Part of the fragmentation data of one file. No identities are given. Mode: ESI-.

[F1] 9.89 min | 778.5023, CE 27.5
strong (>30%): 98.3342 255.2329

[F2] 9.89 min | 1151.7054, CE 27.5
strong (>30%): 87.0087 98.3360

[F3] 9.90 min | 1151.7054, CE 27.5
strong (>30%): 87.0086 98.3353

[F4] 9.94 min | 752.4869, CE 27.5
strong (>30%): 68.9301

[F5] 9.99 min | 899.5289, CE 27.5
strong (>30%): 68.9538

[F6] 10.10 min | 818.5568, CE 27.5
strong (>30%): 98.3353 255.2327 295.2273

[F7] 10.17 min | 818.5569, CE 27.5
strong (>30%): 255.2323 295.2278

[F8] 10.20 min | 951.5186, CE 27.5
strong (>30%): 68.9430 98.3343

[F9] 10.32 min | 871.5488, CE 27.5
strong (>30%): 98.3352 331.2639

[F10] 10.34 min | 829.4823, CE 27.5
strong (>30%): 98.3339 152.9958

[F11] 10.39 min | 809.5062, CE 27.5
strong (>30%): 98.3358 152.9957 256.2358

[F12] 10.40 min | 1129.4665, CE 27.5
strong (>30%): 398.9698

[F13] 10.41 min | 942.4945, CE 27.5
strong (>30%): 241.0118 255.2335

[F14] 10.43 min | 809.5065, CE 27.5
strong (>30%): 78.9590 152.9958 255.2328 256.2367

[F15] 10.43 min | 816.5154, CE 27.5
strong (>30%): 98.3350 255.2328 293.2121

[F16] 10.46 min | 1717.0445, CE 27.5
strong (>30%): 857.5182 858.5211
medium (5-30%): 152.9959 223.0009 241.0116 255.2327 256.2360 303.2326 391.2250 859.5217
weak (<5%): 255.2575 259.2423 304.2355 553.2778 554.2817

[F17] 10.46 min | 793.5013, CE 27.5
strong (>30%): 98.3361 255.2341

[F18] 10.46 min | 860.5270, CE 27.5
strong (>30%): 78.9590 152.9964 241.0113 255.2325 256.2358 257.2398 279.2323

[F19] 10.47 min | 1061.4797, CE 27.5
strong (>30%): 255.2317 398.9687

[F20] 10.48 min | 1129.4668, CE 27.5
strong (>30%): 330.9807 398.9687 857.5164
medium (5-30%): 262.9930

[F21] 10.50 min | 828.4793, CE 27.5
strong (>30%): 78.9589 152.9960 255.2330

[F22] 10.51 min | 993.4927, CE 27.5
strong (>30%): 68.9525 78.9590 152.9953 241.0115 255.2333 303.2330

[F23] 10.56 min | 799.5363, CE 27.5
strong (>30%): 282.2531

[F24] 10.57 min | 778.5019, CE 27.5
strong (>30%): 98.3358 255.2327

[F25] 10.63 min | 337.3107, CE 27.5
strong (>30%): 337.3110
medium (5-30%): 98.3360

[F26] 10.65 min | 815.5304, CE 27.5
strong (>30%): 75.0086 255.2327
medium (5-30%): 98.3349

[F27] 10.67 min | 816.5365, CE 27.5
strong (>30%): 98.3357 255.2332

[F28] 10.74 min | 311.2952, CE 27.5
strong (>30%): 311.2951
medium (5-30%): 98.3355

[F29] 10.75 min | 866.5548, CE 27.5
strong (>30%): 69.0318 98.3350 255.2325

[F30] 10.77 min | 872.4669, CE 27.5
strong (>30%): 78.9589 152.9958 255.2327

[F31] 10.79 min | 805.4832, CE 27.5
strong (>30%): 78.9590 98.3353 152.9958 255.2328

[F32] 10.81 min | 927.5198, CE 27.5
strong (>30%): 69.0395

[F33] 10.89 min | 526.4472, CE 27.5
strong (>30%): 68.9056

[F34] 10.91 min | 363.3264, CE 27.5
strong (>30%): 115.9205 158.9776 363.3276

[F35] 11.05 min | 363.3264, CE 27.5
strong (>30%): 158.9781 363.3268
medium (5-30%): 98.3356 115.9208

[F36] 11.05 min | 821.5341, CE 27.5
strong (>30%): 98.3362 283.2638

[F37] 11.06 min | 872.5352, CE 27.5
strong (>30%): 78.9588 98.3336 152.9955

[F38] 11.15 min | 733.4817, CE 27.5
strong (>30%): 98.3352 255.2326

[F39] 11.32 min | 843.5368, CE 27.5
strong (>30%): 78.9590 98.3351 241.0109 303.2321

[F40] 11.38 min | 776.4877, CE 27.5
strong (>30%): 98.3352 255.2327

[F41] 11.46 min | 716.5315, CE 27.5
strong (>30%): 71.0137 89.0245

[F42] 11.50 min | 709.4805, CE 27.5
strong (>30%): 61.9882 98.3354

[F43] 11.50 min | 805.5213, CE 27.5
strong (>30%): 98.3354 255.2328 281.2484 282.2520

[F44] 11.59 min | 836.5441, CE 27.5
strong (>30%): 281.2484 303.2322

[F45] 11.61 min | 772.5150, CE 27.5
strong (>30%): 227.2012 277.2171 281.2482
medium (5-30%): 98.3345

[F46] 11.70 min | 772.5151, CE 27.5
strong (>30%): 277.2170 281.2484
medium (5-30%): 227.2014 305.2479

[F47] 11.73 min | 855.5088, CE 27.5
strong (>30%): 112.9857
medium (5-30%): 98.3349

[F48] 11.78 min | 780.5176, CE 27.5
strong (>30%): 98.3363 283.2646

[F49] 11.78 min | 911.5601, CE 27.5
strong (>30%): 78.9589 98.3349 241.0117 281.2482

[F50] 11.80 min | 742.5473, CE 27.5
strong (>30%): 68.9415 98.3332

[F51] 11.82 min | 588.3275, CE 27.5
strong (>30%): 112.9855 159.0845 160.0872
medium (5-30%): 161.0796

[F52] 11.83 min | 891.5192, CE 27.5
strong (>30%): 112.9857
medium (5-30%): 98.3362

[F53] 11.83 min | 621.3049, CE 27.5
strong (>30%): 68.9434

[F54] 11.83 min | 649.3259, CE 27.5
strong (>30%): 61.9883
medium (5-30%): 98.3345

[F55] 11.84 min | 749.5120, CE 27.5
strong (>30%): 98.3360 303.2328

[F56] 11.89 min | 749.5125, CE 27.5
strong (>30%): 281.2477 303.2323

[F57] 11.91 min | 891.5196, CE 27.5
strong (>30%): 112.9857
medium (5-30%): 98.3348

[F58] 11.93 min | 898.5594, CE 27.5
strong (>30%): 303.2327
medium (5-30%): 98.3340

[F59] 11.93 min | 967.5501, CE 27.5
strong (>30%): 98.3343 112.9857

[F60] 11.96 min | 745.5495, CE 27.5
strong (>30%): 78.9590 168.0431
medium (5-30%): 98.3349

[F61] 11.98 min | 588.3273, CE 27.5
strong (>30%): 98.3361 159.0845 160.0860

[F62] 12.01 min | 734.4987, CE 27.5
strong (>30%): 78.9589 227.2011 255.2326

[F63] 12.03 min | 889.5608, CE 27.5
strong (>30%): 78.9590 112.9855 283.2636 284.2652

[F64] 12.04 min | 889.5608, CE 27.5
strong (>30%): 78.9590 98.3375

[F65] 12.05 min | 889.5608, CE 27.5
strong (>30%): 78.9590 112.9856 241.0120 283.2641 284.2677 285.2712

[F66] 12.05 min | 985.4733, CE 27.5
strong (>30%): 78.9590 115.9206 116.9286 179.8917 180.9000 196.8944 283.2647

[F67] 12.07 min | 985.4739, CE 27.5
strong (>30%): 78.9590 99.9259 115.9206 116.9285 179.8921 180.8993 196.8947 283.2658
medium (5-30%): 111.9912 152.9956 178.8844 224.9494 306.9298 368.1085 607.8027 630.7349 694.4822 931.6990

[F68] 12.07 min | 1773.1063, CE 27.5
strong (>30%): 283.2639 885.5492 886.5524
medium (5-30%): 152.9957 223.0010 241.0116 284.2675 303.2328 419.2563 581.3092 887.5543
weak (<5%): 242.0149 259.0222 259.2429 297.0379 304.2360 420.2591 582.3126

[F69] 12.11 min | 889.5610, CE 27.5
strong (>30%): 78.9590 112.9856

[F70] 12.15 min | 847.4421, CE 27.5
strong (>30%): 78.9590 115.9207 179.8922 196.8946 255.2322

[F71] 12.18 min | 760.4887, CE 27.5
strong (>30%): 78.9589 152.9959 253.2171 255.2330 281.2486

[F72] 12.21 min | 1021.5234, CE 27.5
strong (>30%): 241.0121 283.2642

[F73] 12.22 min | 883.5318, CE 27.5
strong (>30%): 78.9589 98.3348 283.2641

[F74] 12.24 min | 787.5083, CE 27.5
strong (>30%): 78.9590 152.9958 279.2326 283.2670 284.2683
